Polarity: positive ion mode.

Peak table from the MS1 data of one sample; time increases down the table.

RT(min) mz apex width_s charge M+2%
0.09 145.931 2.9e1 5 - -
0.10 143.960 2.3e1 5 - -
0.13 142.962 1.3e1 5 - -
0.15 114.970 1.6e1 5 - -
0.19 117.934 2.6e1 8 - -
0.19 114.076 1.0e1 14 - -
0.24 111.982 1.0e1 3 - -
0.26 186.959 3.5e1 12 - -
0.28 241.887 1.1e1 4 - -
0.29 145.933 3.3e1 12 - -
0.30 117.937 2.3e1 4 - -
0.34 114.971 1.1e1 7 - -
0.36 107.949 1.1e1 5 - -
0.39 135.947 1.4e1 12 - -
0.41 113.966 5.2e1 5 - -
0.42 117.935 3.0e1 14 - -
0.42 112.957 1.5e1 5 - -
0.43 149.954 1.0e1 2 - -
0.46 118.942 1.1e1 4 - -
0.49 139.966 1.3e1 10 - -
0.50 114.074 1.1e1 11 - -
0.51 186.955 2.9e1 9 - -
0.52 114.970 1.3e1 4 - -
0.52 143.960 2.1e1 2 - -
0.54 142.961 1.6e1 5 - -
0.58 113.965 4.8e1 15 - -
0.58 128.950 4.5e1 14 - -
0.60 107.955 1.3e1 8 - -
0.63 128.955 4.2e1 4 - -
0.65 135.942 1.1e1 5 - -
0.69 116.987 3.1e1 4 - -
0.69 244.946 1.8e1 4 - -
0.69 262.874 1.5e1 4 - -
0.70 270.943 5.9e1 4 - -
0.70 524.902 5.1e1 3 - -
0.70 446.829 3.3e1 4 - -
0.70 272.942 3.0e1 4 - -
0.70 115.992 3.0e1 3 - -
0.70 399.826 2.0e1 4 - -
0.71 643.858 6.4e1 4 - -
0.71 700.804 5.9e1 4 - -
0.71 296.940 5.8e1 3 - -
0.71 445.833 5.4e1 3 - -
0.71 441.878 5.3e1 4 - -
0.71 702.792 5.3e1 3 1 -
0.71 557.859 5.0e1 2 - -
0.71 527.877 4.8e1 4 - -
0.71 526.902 4.7e1 3 - -
0.71 327.896 4.7e1 3 - -
0.71 525.899 4.7e1 2 - -
0.71 412.925 4.5e1 4 - -
0.71 411.925 4.4e1 3 - -
0.71 110.265 3.4e1 3 - -
0.71 228.958 1.5e1 4 - -
0.71 787.773 1.4e1 3 - -
0.71 872.774 1.1e1 4 - -
0.72 117.947 5.6e1 5 - -
0.72 555.850 4.6e1 4 - -
0.72 232.930 3.5e1 4 - -
0.72 242.002 2.9e1 4 - -
0.72 416.825 2.8e1 3 - -
0.72 153.037 2.7e1 4 - -
0.72 297.940 2.2e1 4 - -
0.72 328.900 2.0e1 3 - -
0.73 105.004 3.4e1 5 - -
0.73 156.019 1.6e1 4 - -
0.77 426.820 6.8e1 2 - -
0.77 846.627 5.3e1 4 - -
0.78 1125.472 5.0e1 3 - -
0.78 360.833 4.8e1 2 - -
0.79 1198.438 6.5e1 3 - -
0.79 1039.514 5.4e1 3 - -
0.79 1286.395 4.9e1 3 - -
0.79 955.554 4.4e1 3 - -
0.80 1186.424 3.4e1 4 - -
0.84 305.139 5.8e1 5 - -
0.85 134.048 6.0e1 9 - -
0.85 131.052 4.7e1 4 - -
0.85 261.037 2.8e1 3 - -
0.86 388.906 2.0e1 3 - -
0.87 285.006 3.0e1 4 - -
0.88 203.056 4.7e1 4 - -
0.88 252.973 3.5e1 2 - -
0.88 220.036 1.9e1 3 - -
0.89 203.050 4.7e1 4 - -
0.90 340.810 1.7e1 3 - -
0.92 157.050 4.6e1 2 - -
0.93 1921.565 3.3e1 3 - -
0.94 666.177 6.7e1 2 - -
0.94 900.215 5.3e1 2 - -
0.94 441.098 4.9e1 4 - -
0.94 1751.068 4.7e1 3 - -
0.94 1227.359 4.6e1 2 - -
0.95 136.063 5.6e1 2 - -
0.95 276.118 5.5e1 3 - -
0.95 115.040 4.4e1 4 - -
0.95 219.101 2.7e1 4 - -
0.95 370.084 2.3e1 4 - -
0.96 1032.300 5.7e1 3 - -
0.96 712.700 4.9e1 4 - -
0.96 152.058 4.2e1 2 - -
0.96 146.094 4.0e1 3 - -
0.96 541.639 3.5e1 4 - -
0.96 106.052 2.2e1 5 - -
0.96 631.157 1.9e1 3 - -
0.96 476.161 6.7e1 5 - -
0.96 448.168 4.9e1 4 - -
0.96 414.047 3.7e1 4 - -
0.96 133.058 2.2e1 6 - -
0.97 836.138 5.9e1 6 - -
0.97 275.994 5.7e1 6 - -
0.97 1201.235 4.5e1 3 - -
0.97 247.039 3.4e1 5 - -
0.97 1178.244 1.4e1 3 - -
0.97 744.088 1.3e1 3 - -
0.98 777.138 3.9e1 4 - -
0.98 368.012 2.2e1 4 - -
0.98 876.078 1.2e1 4 - -
0.99 553.065 4.4e1 3 - -
0.99 501.023 2.7e1 4 - -
0.99 134.045 2.5e1 6 - -
0.99 482.043 1.1e1 4 - -
1.00 147.079 4.2e1 4 - -
1.00 499.105 3.0e1 5 - -
1.00 509.028 2.1e1 5 - -
1.01 874.081 4.1e1 3 - -
1.01 518.994 2.4e1 4 - -
1.01 519.005 2.3e1 5 - -
1.01 879.149 1.2e1 4 - -
1.02 285.923 1.3e1 4 - -
1.03 210.945 2.7e1 8 - -
1.03 463.061 1.7e1 7 - -
1.04 495.017 3.7e1 5 - -
1.04 486.040 2.0e1 6 - -
1.05 397.038 2.4e1 3 - -
1.05 185.015 1.8e1 5 - -
1.05 324.020 1.8e1 8 - -
1.07 148.062 5.7e1 15 - -
1.07 277.033 5.5e1 3 - -
1.07 307.094 1.3e1 3 - -
1.07 129.018 1.0e1 3 - -
1.08 531.062 2.6e1 5 - -
1.09 368.002 3.1e1 9 - -
1.09 544.143 1.3e1 4 - -
1.10 277.027 6.1e1 4 - -
1.11 321.969 5.4e1 4 - -
1.11 231.967 2.2e1 4 - -
1.11 265.020 2.0e1 4 - -
1.11 159.950 1.2e1 5 - -
1.12 543.138 4.2e1 5 - -
1.12 324.960 1.3e1 4 - -
1.12 177.960 1.1e1 5 - -
1.12 322.970 4.1e1 7 - -
1.12 247.046 2.5e1 6 - -
1.12 278.969 1.3e1 2 - -
1.14 205.951 3.5e1 10 - -
1.14 531.074 1.8e1 5 - -
1.14 433.016 1.8e1 5 - -
1.14 139.040 1.7e1 5 - -
1.15 362.997 3.9e1 4 - -
1.15 143.958 1.0e1 6 - -
1.16 115.035 1.4e1 4 - -
1.18 326.047 1.3e1 4 - -
1.19 141.960 3.0e1 9 - -
1.19 114.975 1.7e1 2 - -
1.22 275.994 3.4e1 6 - -
1.22 130.969 1.9e1 7 - -
1.23 145.049 1.2e1 14 - -
1.23 158.960 3.0e1 9 - -
1.23 113.966 2.3e1 13 - -
1.25 104.107 5.2e1 4 - -
1.26 114.969 1.2e1 3 - -
1.27 152.058 3.2e1 5 - -
1.28 495.015 1.8e1 4 - -
1.28 217.947 1.1e1 5 - -
1.29 169.990 1.1e1 5 - -
1.30 115.042 2.0e1 8 - -
1.31 136.063 5.7e1 4 - -
1.33 185.008 6.5e1 2 - -
1.34 143.031 1.9e1 3 - -
1.36 185.010 5.6e1 3 - -
1.36 113.964 2.6e1 7 - -
1.36 129.024 1.2e1 4 - -
1.38 104.107 3.4e1 11 - -
1.39 143.965 1.2e1 4 - -
1.40 134.040 1.4e1 3 - -
1.41 104.052 3.0e1 5 - -
1.41 492.167 1.2e1 3 - -
1.41 233.973 1.0e1 7 - -
1.41 147.079 1.0e1 5 - -
1.42 141.959 4.8e1 21 - -
1.42 396.031 2.1e1 4 - -
1.43 433.978 1.0e1 4 - -
1.44 231.011 1.3e1 4 - -
1.44 102.055 1.2e1 6 - -
1.44 317.956 1.0e1 4 - -
1.47 128.951 2.8e1 8 - -
1.48 242.991 6.7e1 7 - -
1.49 185.008 2.5e1 9 - -
1.49 127.038 1.3e1 4 - -
1.50 125.024 2.5e1 6 - -
1.51 227.015 2.7e1 3 - -
1.51 141.013 1.7e1 6 - -
1.51 449.973 3.6e1 6 - -
1.51 113.024 2.9e1 5 - -
1.51 348.070 2.8e1 3 - -
1.51 247.131 2.4e1 4 - -
1.53 111.009 4.3e1 6 - -
1.53 440.979 3.3e1 6 - -
1.53 394.981 1.9e1 4 - -
1.54 143.032 1.6e1 4 - -
1.54 435.975 1.3e1 4 - -
1.55 230.989 3.6e1 3 - -
1.56 157.013 4.5e1 8 - -
1.56 147.032 3.3e1 4 - -
1.56 589.070 1.9e1 3 - -
1.56 222.062 1.7e1 3 - -
1.56 344.916 1.2e1 5 - -
1.56 263.955 3.5e1 7 - -
1.56 287.980 2.5e1 5 - -
1.56 149.039 1.0e1 4 - -
1.57 115.036 1.1e1 10 - -
1.57 514.124 1.0e1 4 - -
1.59 322.085 2.8e1 6 - -
1.63 128.956 2.9e1 6 - -
1.63 568.136 1.7e1 3 - -
1.63 114.972 1.3e1 4 - -
1.66 104.109 1.4e1 5 - -
1.67 117.935 1.8e1 5 - -
1.67 211.963 1.4e1 5 - -
1.68 130.052 6.1e1 8 - -
1.69 130.049 5.5e1 6 - -
1.69 228.968 4.8e1 4 - -
1.71 157.010 1.4e1 2 - -
1.71 346.127 1.4e1 6 - -
1.73 127.041 1.4e1 7 - -
1.74 128.950 3.7e1 15 - -
1.75 170.082 3.9e1 5 - -
1.78 166.060 5.2e1 5 - -
1.80 245.064 1.6e1 3 - -
1.80 148.062 1.3e1 5 - -
1.80 114.971 1.2e1 3 - -
1.80 360.136 1.1e1 4 - -
1.81 217.118 1.0e1 4 - -
1.83 129.021 1.0e1 4 - -
1.84 141.961 5.7e1 15 - -
1.84 117.937 1.0e1 4 - -
1.84 145.930 1.2e1 3 - -
1.85 186.955 1.8e1 7 - -
1.86 668.080 1.7e1 3 - -
1.87 298.563 5.0e1 5 - -
1.87 166.060 4.7e1 2 - -
1.87 137.082 2.6e1 3 - -
1.88 538.126 6.3e1 3 - -
1.88 298.568 6.1e1 4 - -
1.88 152.059 4.6e1 3 - -
1.88 275.565 3.8e1 4 - -
1.88 409.085 3.0e1 6 - -
1.88 360.996 2.4e1 4 - -
1.88 486.121 2.2e1 5 - -
1.88 242.558 2.0e1 3 - -
1.89 145.966 1.4e1 2 - -
1.89 219.054 1.3e1 4 - -
1.89 289.977 6.7e1 3 - -
1.89 189.953 4.5e1 3 - -
1.89 219.130 1.7e1 4 - -
1.90 322.587 1.2e1 3 - -
1.91 159.027 1.3e1 4 - -
1.92 169.010 3.0e1 4 - -
1.92 145.936 1.5e1 6 - -
1.93 100.511 1.0e1 7 - -
1.94 241.153 3.9e1 2 - -
1.94 142.052 2.1e1 5 - -
1.96 141.958 5.1e1 10 - -
1.96 636.090 1.8e1 2 - -
1.96 449.228 1.3e1 4 - -
1.98 260.166 3.4e1 7 - -
2.00 128.955 3.9e1 6 - -
2.00 111.982 1.0e1 3 - -
2.00 128.951 3.3e1 6 - -
2.00 114.971 1.5e1 2 - -
2.01 130.967 4.3e1 28 - -
2.03 322.085 1.8e1 7 - -
2.05 133.107 5.0e1 3 - -
2.05 148.059 1.0e1 5 - -
2.07 115.969 1.2e1 8 - -
2.07 143.959 1.1e1 3 - -
2.08 186.958 2.5e1 7 - -
2.10 141.960 6.4e1 61 - -
2.12 316.154 1.4e1 4 - -
2.12 143.960 1.0e1 7 - -
2.15 128.951 4.7e1 5 - -
2.15 422.116 2.6e1 2 - -
2.16 241.156 1.7e1 3 - -
2.16 156.967 1.2e1 5 - -
2.17 186.961 2.5e1 3 - -
2.17 478.114 2.2e1 3 - -
2.19 261.142 4.4e1 3 - -
2.21 268.107 1.2e1 3 - -
2.22 150.054 2.1e1 3 - -
2.23 111.020 1.6e1 12 - -
2.24 130.967 5.1e1 16 - -
2.28 117.932 1.1e1 4 - -
2.29 114.079 1.1e1 3 - -
2.33 115.967 1.5e1 4 - -
2.33 283.130 3.2e1 3 - -
2.34 114.975 1.2e1 4 - -
2.38 128.951 4.4e1 8 - -
2.39 186.957 3.3e1 8 - -
2.41 111.020 1.9e1 8 - -
2.41 114.977 1.5e1 2 - -
2.42 215.139 1.5e1 4 - -
2.45 156.967 1.5e1 3 - -
2.52 189.951 2.0e1 4 - -
2.52 111.018 1.6e1 9 - -
2.52 279.106 1.4e1 4 - -
2.55 107.044 1.0e1 3 - -
2.55 158.003 1.1e1 9 - -
2.55 117.937 1.0e1 6 - -
2.56 131.051 3.1e1 4 - -
2.57 137.064 2.1e1 4 - -
2.60 338.104 1.7e1 6 - -
2.60 158.000 1.1e1 5 - -
2.61 114.075 1.0e1 6 - -
2.65 385.122 1.3e1 4 - -
2.67 281.151 7.2e1 3 - -
2.67 227.107 1.4e1 6 - -
2.68 145.932 1.3e1 5 - -
2.68 112.957 1.1e1 8 - -
2.71 141.957 3.9e1 6 - -
2.75 117.939 1.5e1 7 - -
2.76 186.959 3.1e1 21 - -
2.77 169.969 1.5e1 4 - -
2.77 156.962 1.2e1 3 - -
2.77 159.967 1.1e1 9 - -
2.77 243.135 1.3e1 4 - -
2.79 308.088 3.6e1 4 - -
2.79 259.046 2.9e1 3 - -
2.82 117.936 1.2e1 8 - -
2.83 158.006 2.0e1 3 - -
2.83 111.022 1.9e1 5 - -
2.85 233.152 6.7e1 3 - -
2.85 259.039 4.8e1 4 - -
2.85 132.099 1.1e1 5 - -
2.86 186.960 3.2e1 8 - -
2.87 219.053 6.8e1 4 - -
2.89 186.955 2.9e1 6 - -
2.89 157.998 1.3e1 5 - -
2.90 113.967 6.0e1 4 - -
2.90 114.972 1.6e1 6 - -
2.91 363.166 1.1e1 3 - -
2.91 111.980 1.1e1 4 - -
2.92 128.953 5.7e1 50 - -
2.93 135.102 2.0e1 3 - -
2.93 169.978 1.0e1 7 - -
2.93 328.200 2.1e1 4 - -
2.98 112.016 1.1e1 7 - -
2.99 114.076 1.2e1 8 - -
3.00 145.935 1.4e1 8 - -
3.00 112.956 1.2e1 6 - -
3.04 113.965 6.2e1 67 - -
3.05 141.961 4.9e1 10 - -
3.05 302.204 1.4e1 2 - -
3.06 169.975 1.0e1 4 - -
3.09 253.120 3.4e1 4 - -
3.09 110.020 1.0e1 7 - -
3.10 231.173 4.7e1 3 - -
3.10 229.157 5.3e1 3 - -
3.10 115.964 1.3e1 6 - -
3.10 332.213 1.3e1 5 - -
3.13 157.083 4.0e1 3 - -
3.15 111.019 3.1e1 33 - -
3.19 159.084 1.1e1 3 - -
3.19 159.967 1.1e1 3 - -
3.20 141.958 4.5e1 25 - -
3.20 192.061 2.0e1 4 - -
3.21 114.967 1.2e1 3 - -
3.23 113.964 6.7e1 4 - -
3.23 353.087 2.9e1 2 - -
3.23 376.177 1.2e1 4 - -
3.24 307.170 6.0e1 2 - -
3.24 117.932 1.0e1 3 - -
3.26 115.968 1.1e1 5 - -
3.26 114.074 1.0e1 4 - -
3.27 100.510 1.1e1 8 - -
3.27 158.000 1.1e1 5 - -
3.29 113.963 5.2e1 5 - -
3.30 359.233 4.2e1 2 - -
3.32 513.053 1.5e1 3 - -
3.33 265.157 2.7e1 3 - -
3.33 383.102 1.6e1 3 - -
3.35 112.958 1.5e1 6 - -
3.37 158.003 1.4e1 4 - -
3.40 186.955 2.6e1 5 - -
3.40 599.165 2.0e1 6 - -
3.40 389.235 1.3e1 3 - -
3.43 145.937 1.7e1 4 - -
3.46 186.959 3.2e1 4 - -
3.46 111.020 2.2e1 5 - -
3.49 112.020 1.2e1 6 - -
